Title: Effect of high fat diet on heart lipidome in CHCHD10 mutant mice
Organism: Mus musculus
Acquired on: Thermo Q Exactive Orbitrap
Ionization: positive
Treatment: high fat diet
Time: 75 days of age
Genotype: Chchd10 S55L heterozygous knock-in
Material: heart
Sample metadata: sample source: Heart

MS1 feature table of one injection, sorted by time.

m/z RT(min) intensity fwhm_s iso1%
780.552 27.53 3.5e5 9 38
811.667 27.53 3.1e5 9 -
935.308 27.53 3.1e5 10 30
776.591 27.53 3.0e5 10 104
796.582 27.53 3.0e5 9 56
935.107 27.53 2.8e5 11 30
858.584 27.53 2.8e5 4 -
838.559 27.53 2.7e5 7 33
843.683 27.53 2.7e5 7 42
742.537 27.53 2.6e5 9 -
935.508 27.53 2.6e5 9 43
757.620 27.53 2.6e5 5 -
738.646 27.53 2.5e5 5 -
1169.133 27.53 2.5e5 10 31
732.554 27.53 2.5e5 5 -
744.589 27.53 2.5e5 5 -
842.589 27.53 2.3e5 4 -
1164.133 27.53 2.2e5 13 206
801.683 27.53 2.1e5 9 -
1168.382 27.53 2.1e5 12 95
917.698 27.53 2.1e5 7 69
565.566 27.53 2.0e5 6 -
828.548 27.53 2.0e5 10 53
945.729 27.53 2.0e5 10 81
1123.747 27.53 1.9e5 6 -
804.553 27.53 1.8e5 9 -
779.257 27.53 1.8e5 11 102
850.784 27.55 3.7e6 7 59
848.769 27.55 3.6e6 7 62
898.785 27.55 2.9e6 7 62
872.769 27.55 2.7e6 7 60
846.753 27.55 1.2e6 7 63
926.815 27.55 9.2e5 6 79
822.753 27.55 8.1e5 7 63
924.799 27.55 7.0e5 7 58
931.908 27.55 6.9e5 12 16
932.109 27.55 6.8e5 12 -
748.527 27.55 6.7e5 7 61
896.769 27.55 6.3e5 7 70
922.784 27.55 5.8e5 6 42
812.655 27.55 4.8e5 7 -
820.737 27.55 4.8e5 7 63
603.534 27.55 4.5e5 6 31
627.534 27.55 4.3e5 9 -
829.797 27.55 3.7e5 7 62
870.753 27.55 3.7e5 9 61
932.509 27.55 3.4e5 11 -
948.800 27.55 3.2e5 6 63
513.537 27.55 3.2e5 6 -
795.630 27.55 3.1e5 5 -
950.815 27.55 3.1e5 6 73
840.574 27.55 3.0e5 6 -
601.519 27.55 2.9e5 9 -
772.584 27.55 2.8e5 5 -
577.519 27.55 2.7e5 7 47
888.801 27.55 2.6e5 7 61
537.535 27.55 2.6e5 6 -
844.738 27.55 2.6e5 6 63
890.815 27.55 2.5e5 6 47
724.527 27.55 2.3e5 5 -
954.844 27.55 2.2e5 6 45
531.547 27.55 2.0e5 5 -
1118.889 27.55 2.0e5 10 -
740.522 27.55 2.0e5 6 -
778.571 27.55 1.9e5 9 -
575.503 27.55 1.9e5 9 -
716.522 27.55 1.8e5 6 -
636.556 27.55 1.8e5 7 -
928.831 27.57 1.2e6 7 60
930.846 27.57 1.1e6 7 66
1164.886 27.57 4.3e5 12 -
952.829 27.57 2.9e5 6 56
756.553 27.57 2.5e5 6 -
1116.748 27.57 2.3e5 6 -
934.911 27.57 2.0e5 15 -
1121.176 27.57 1.9e5 11 -
830.569 27.59 1.2e6 5 53
524.371 27.59 2.5e5 7 28
